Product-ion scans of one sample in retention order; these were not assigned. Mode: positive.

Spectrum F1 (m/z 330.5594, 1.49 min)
316.1153; 20
298.1050; 7
288.1182; 7
282.0266; 28
264.0177; 32
247.0070; 10
246.0066; 49
238.0358; 7
236.0232; 12
229.1518; 8
220.0252; 10
218.0099; 10
208.0583; 16
202.0156; 18
200.0002; 23
184.0047; 8
164.0648; 6
163.0568; 7
162.0535; 100
152.0682; 7
144.0426; 9
134.0584; 9

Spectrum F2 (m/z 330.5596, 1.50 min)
316.1177; 10
282.0276; 17
264.0167; 36
254.0295; 5
247.0101; 7
246.0061; 46
238.0353; 5
236.0251; 9
220.0253; 10
218.0079; 4
208.0593; 21
206.0089; 10
202.0160; 31
200.0011; 11
192.0349; 6
184.0064; 7
174.0186; 8
163.0556; 11
162.0536; 100
152.0695; 10
144.0435; 7
134.0575; 7

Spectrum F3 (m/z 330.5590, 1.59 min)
282.0273; 11
264.0158; 22
247.0088; 5
246.0069; 35
238.0363; 5
236.0262; 2
220.0273; 8
218.0106; 4
208.0604; 3
206.0103; 7
203.0220; 3
202.0160; 23
199.9992; 7
192.0326; 4
190.0492; 3
184.0044; 6
174.0216; 7
163.0570; 13
162.0531; 100
148.0368; 2
144.0425; 9
134.0568; 3

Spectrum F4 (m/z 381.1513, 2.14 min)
313.2030; 5
260.1046; 14
235.1238; 17
234.1205; 100
176.0701; 5
141.0627; 5
86.0334; 5

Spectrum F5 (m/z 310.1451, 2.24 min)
310.1446; 50
264.1350; 5
148.0220; 9
147.0266; 9
146.0257; 100
120.0794; 4
105.0009; 4
100.0189; 37

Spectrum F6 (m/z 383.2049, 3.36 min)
383.2048; 91
381.1884; 48
369.1022; 45
283.1681; 46
271.0582; 41
255.1728; 53
255.0649; 55
237.1632; 50
213.1118; 40
195.1070; 43
182.0759; 48
180.1027; 54
175.1172; 41
149.0939; 44
147.0437; 41
129.0986; 53
121.0646; 41
121.0262; 40
120.0772; 54
119.0834; 45
110.0685; 100
107.0465; 80

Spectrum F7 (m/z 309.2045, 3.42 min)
293.0770; 6
275.0691; 4
265.0846; 16
248.0785; 13
247.0728; 100
237.0894; 15
231.0813; 3
229.0737; 2
223.0742; 5
221.0914; 6
220.0832; 3
219.0769; 18
211.0734; 4
191.0849; 5
171.0455; 2
147.0434; 4
145.0624; 5
144.0543; 3
138.0896; 2
124.0720; 3
123.0774; 2
107.0472; 13

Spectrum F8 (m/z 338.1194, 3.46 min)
313.1507; 3
295.1864; 3
279.1129; 2
228.1062; 3
205.0460; 2
185.0544; 2
182.0793; 11
180.0338; 2
165.0724; 16
164.0682; 100
161.0986; 2
150.0221; 3
140.0685; 3
137.0763; 5
136.0739; 44
124.0738; 19
123.0430; 2
110.0606; 2
107.0481; 4
96.0800; 2
81.0652; 2

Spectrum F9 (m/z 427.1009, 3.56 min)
425.2502; 10
303.1673; 8
281.1433; 5
199.0948; 5
181.1023; 12
180.0998; 100
163.1111; 7
157.0554; 5
156.0759; 5
140.0701; 5
138.0925; 5
137.0606; 5
124.0721; 10
110.0638; 6
86.0949; 5

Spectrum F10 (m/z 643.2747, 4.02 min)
641.3950; 7
641.3372; 10
640.3130; 9
601.2939; 17
600.2844; 26
599.2805; 100
500.2430; 19
475.2063; 6
474.1994; 8
460.2120; 8
458.2040; 10
377.1682; 10
346.1452; 17
345.1409; 18
336.1424; 13
335.1385; 21
329.1479; 7
293.1375; 7
291.1449; 11
180.0992; 16
149.0546; 7
120.0784; 8

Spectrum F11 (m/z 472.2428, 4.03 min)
472.2478; 1
470.3118; 3
469.3074; 4
349.1654; 2
348.1595; 5
347.1581; 18
304.1714; 4
303.1682; 15
182.1047; 1
182.0883; 1
181.1048; 14
180.1006; 100
173.1277; 1
169.0713; 1
168.0641; 5
166.0820; 1
162.0891; 2
157.0995; 1
157.0758; 2
156.0746; 3
124.0736; 5
110.0691; 2

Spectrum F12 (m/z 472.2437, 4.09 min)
472.2488; 3
387.0769; 5
369.0638; 6
369.0313; 3
357.2398; 3
348.1663; 4
347.1589; 19
306.2021; 3
305.1774; 2
303.1684; 10
215.1222; 2
213.0923; 3
201.1637; 3
187.1443; 3
181.1054; 10
180.0998; 100
168.0631; 8
156.0765; 3
140.0666; 9
130.0490; 3
124.0736; 6
110.0686; 2

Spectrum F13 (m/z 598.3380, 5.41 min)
578.3096; 1
577.3029; 5
575.2958; 2
573.2792; 2
559.2930; 2
555.2692; 2
547.2930; 2
515.2766; 2
511.2700; 1
373.2726; 2
371.2584; 1
356.2628; 2
355.2612; 6
337.2530; 3
209.0617; 8
208.0584; 55
192.0633; 2
191.0522; 5
190.0483; 49
163.0563; 14
162.0534; 100
146.0587; 10

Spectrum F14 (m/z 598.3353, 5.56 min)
596.3942; 6
595.3472; 8
578.3273; 5
577.3118; 7
559.2973; 5
547.2963; 5
517.2880; 11
512.2791; 7
511.2689; 7
401.2672; 12
373.2276; 6
371.7110; 6
355.2629; 8
343.2630; 14
339.2539; 7
325.2411; 5
209.0607; 9
208.0586; 72
190.0464; 46
163.0569; 22
162.0531; 100
140.0669; 5

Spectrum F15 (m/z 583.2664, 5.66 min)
583.2680; 29
464.3204; 3
463.3168; 10
446.3157; 2
445.3076; 3
423.3241; 3
356.2674; 1
355.2606; 8
337.2501; 3
211.1462; 2
193.0672; 5
192.0634; 60
175.0561; 6
174.0526; 54
161.1319; 2
159.1148; 1
148.0668; 1
147.1160; 1
147.0619; 9
146.0581; 100
142.9363; 19
128.0482; 4

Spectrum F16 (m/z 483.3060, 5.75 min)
483.3066; 100
481.3176; 6
466.3029; 5
465.3015; 15
445.2952; 10
333.2446; 6
324.2903; 12
299.1944; 6
205.1220; 6
177.1264; 6
161.1320; 5
149.0941; 8
136.1202; 6
133.1024; 5
123.1143; 7
119.0803; 5
81.0690; 6

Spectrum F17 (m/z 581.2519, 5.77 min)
581.2473; 3
547.2944; 3
501.3069; 3
462.3089; 8
461.2983; 19
420.2142; 3
355.2633; 6
208.0592; 7
192.0640; 3
175.0576; 3
174.0521; 6
162.0523; 11
146.0562; 5
142.9362; 100

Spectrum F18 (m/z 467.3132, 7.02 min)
467.3120; 100
465.2967; 3
357.2296; 2
345.2320; 2
339.2222; 2
322.2170; 1
321.2098; 3
318.2454; 3
317.2452; 10
149.0927; 4

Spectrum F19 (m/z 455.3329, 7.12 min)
455.3349; 100
189.1616; 5
159.1150; 5
115.0335; 18

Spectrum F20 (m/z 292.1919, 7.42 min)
279.2285; 100
113.0583; 92
109.0980; 48
93.0707; 45
81.0683; 59

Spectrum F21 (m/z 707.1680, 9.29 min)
707.1685; 100
355.0653; 3
200.9461; 3
184.8865; 3

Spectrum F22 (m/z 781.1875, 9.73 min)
781.1860; 100
779.5230; 2
357.0696; 3
356.0719; 2
235.0525; 2
226.9505; 4
216.9211; 4

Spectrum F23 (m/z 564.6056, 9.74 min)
564.6083; 100
429.3322; 4
328.3405; 4
327.3345; 14
312.3204; 3
310.3075; 35
309.3243; 11
300.3043; 4
299.3021; 7
298.3502; 5
284.8119; 4
283.2869; 4
282.2775; 30
281.2951; 14
267.2670; 3
252.8739; 5
237.1086; 3
226.9508; 29
184.8886; 8
158.9599; 8
128.9531; 5
90.9762; 13

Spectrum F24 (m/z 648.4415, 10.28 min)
648.4396; 100
645.5082; 8
645.4648; 6
600.3484; 6
388.8485; 6
252.8770; 6
226.9487; 14
216.9216; 21
200.9542; 7
158.9634; 13
90.9752; 7

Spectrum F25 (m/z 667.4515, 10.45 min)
667.4528; 95
665.5327; 7
665.4552; 7
362.9278; 9
312.2976; 27
311.2948; 100
294.9390; 6
226.9497; 88
216.9204; 6
200.9497; 23
158.9636; 43
123.0428; 7
90.9744; 14

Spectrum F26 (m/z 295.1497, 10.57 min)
295.1526; 6
238.1058; 6
237.1083; 10
235.0899; 10
226.9480; 5
184.8849; 8
179.0660; 8
158.9608; 29
90.9743; 100

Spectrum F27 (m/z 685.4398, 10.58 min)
685.4346; 100
683.4263; 7
682.4452; 5
352.8956; 4
243.9392; 4
237.1140; 5
226.9495; 43
218.9188; 7
216.9220; 32
200.9499; 12
195.0972; 5
158.9612; 13

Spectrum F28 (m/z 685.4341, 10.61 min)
685.4360; 100
683.6268; 4
683.5449; 6
683.4477; 9
410.8550; 4
342.8683; 4
226.9500; 31
218.9180; 8
216.9214; 30
208.8898; 7
200.9492; 8
158.9613; 7
137.0585; 6
123.0384; 4
90.9753; 6

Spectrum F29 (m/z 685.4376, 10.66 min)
685.4355; 100
683.4274; 6
352.8948; 4
344.8659; 4
321.2427; 8
226.9495; 36
218.9187; 15
216.9205; 18
206.8931; 4
175.0354; 4
158.9634; 12
137.0558; 4
123.0391; 5
90.9729; 8
80.9461; 6

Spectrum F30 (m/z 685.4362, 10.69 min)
685.4363; 100
683.6445; 6
683.4316; 5
682.5338; 4
385.1461; 3
342.8661; 4
274.8797; 4
243.9390; 5
226.9487; 29
218.9156; 8
216.9223; 21
200.9510; 3
173.0159; 3
158.9635; 11
90.9741; 3
80.9455; 5

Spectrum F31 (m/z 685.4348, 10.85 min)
685.4367; 100
683.4341; 3
666.6385; 2
344.8638; 1
342.8614; 2
300.2877; 1
243.9392; 1
226.9502; 12
218.9204; 3
216.9208; 13
205.1164; 1
200.9510; 2
158.9618; 5
132.9840; 2
123.0413; 2
90.9756; 4

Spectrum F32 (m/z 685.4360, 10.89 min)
685.4363; 100

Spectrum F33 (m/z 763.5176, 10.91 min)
761.5398; 1
551.3286; 1
488.8720; 1
422.8891; 2
420.8799; 7
362.9233; 3
354.8925; 2
352.8984; 5
298.9697; 2
294.9385; 2
227.9564; 2
226.9507; 30
218.9155; 6
216.9219; 14
200.9521; 3
158.9613; 5
102.0711; 5
101.0692; 100
98.0694; 3
90.9746; 3
80.9446; 2

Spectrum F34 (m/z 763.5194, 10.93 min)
488.8949; 3
430.9237; 5
422.8740; 4
420.8830; 9
362.9273; 5
354.8924; 6
352.8930; 20
294.9387; 6
227.9511; 6
226.9495; 82
218.9190; 19
216.9182; 26
200.9504; 7
197.0741; 3
158.9621; 14
102.0748; 6
101.0690; 100
90.9758; 10
82.9439; 3
80.9477; 4

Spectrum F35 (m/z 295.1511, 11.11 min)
293.1386; 8
237.1060; 13
235.0916; 11
226.9493; 10
195.0979; 8
158.9617; 49
123.0454; 6
90.9746; 100

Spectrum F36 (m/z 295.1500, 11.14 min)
295.1485; 6
237.1069; 24
226.9493; 11
195.0995; 6
179.0658; 19
158.9612; 31
90.9747; 100

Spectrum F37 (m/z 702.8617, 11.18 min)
700.5962; 2
699.6318; 4
430.9107; 8
363.9348; 2
362.9256; 16
294.9353; 10
227.9537; 4
226.9500; 100
218.9144; 2
162.9973; 2
158.9623; 27
90.9749; 10

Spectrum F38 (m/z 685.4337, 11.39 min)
685.4365; 100
683.6265; 2
683.4462; 2
559.5135; 2
253.1024; 2
226.9497; 11
218.9160; 2
216.9218; 8
209.0791; 1
193.0801; 1
179.0704; 2
158.9621; 2
90.9747; 3

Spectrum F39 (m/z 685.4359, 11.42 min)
685.4362; 100
683.5500; 1
683.4398; 2
342.8614; 1
226.9498; 6
218.9183; 1
216.9181; 6
200.9532; 1
158.9640; 4
123.0423; 1

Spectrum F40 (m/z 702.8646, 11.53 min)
699.6284; 2
430.9146; 4
362.9235; 16
294.9373; 5
227.9544; 4
226.9499; 100
216.9229; 1
209.0775; 1
159.9667; 2
158.9620; 22
103.0126; 2
90.9734; 5

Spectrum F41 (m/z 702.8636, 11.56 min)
700.6149; 2
430.9146; 5
363.9306; 2
362.9231; 12
294.9375; 7
243.9410; 2
228.9556; 2
227.9532; 6
226.9501; 100
200.9516; 2
196.9027; 2
162.9978; 2
158.9625; 22
137.0571; 2
90.9752; 9

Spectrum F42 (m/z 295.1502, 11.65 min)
295.1505; 7
293.1309; 5
237.1073; 19
236.0958; 4
235.0891; 9
226.9469; 9
181.0813; 5
179.0674; 8
158.9616; 54
156.9819; 7
90.9750; 100

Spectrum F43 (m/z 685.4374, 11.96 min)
685.4371; 100
683.6259; 3
683.3926; 5
343.2232; 2
274.8780; 2
226.9504; 14
216.9207; 9
158.9622; 5

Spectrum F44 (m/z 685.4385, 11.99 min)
685.4371; 100
683.6290; 3
683.4447; 5
683.3817; 2
226.9485; 14
218.9177; 3
216.9194; 11
209.0743; 2
200.9532; 2
165.0854; 2
158.9612; 3
107.9644; 4
90.9751; 4

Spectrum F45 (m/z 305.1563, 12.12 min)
305.1554; 100
303.1404; 5
212.2352; 10
167.9924; 5
91.0547; 9

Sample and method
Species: Mus musculus
Acquired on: maXis
Sample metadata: extract: 50% methanol; material: feces; time: day 10; health: healthy; sex: female; method: C18 reverse phase, positive ESI, Bruker maXis Impact; treatment: Salmonella infection
Title: SEED - Mouse Fecal Samples
Tags: mouse, fecal, CMI, SEED
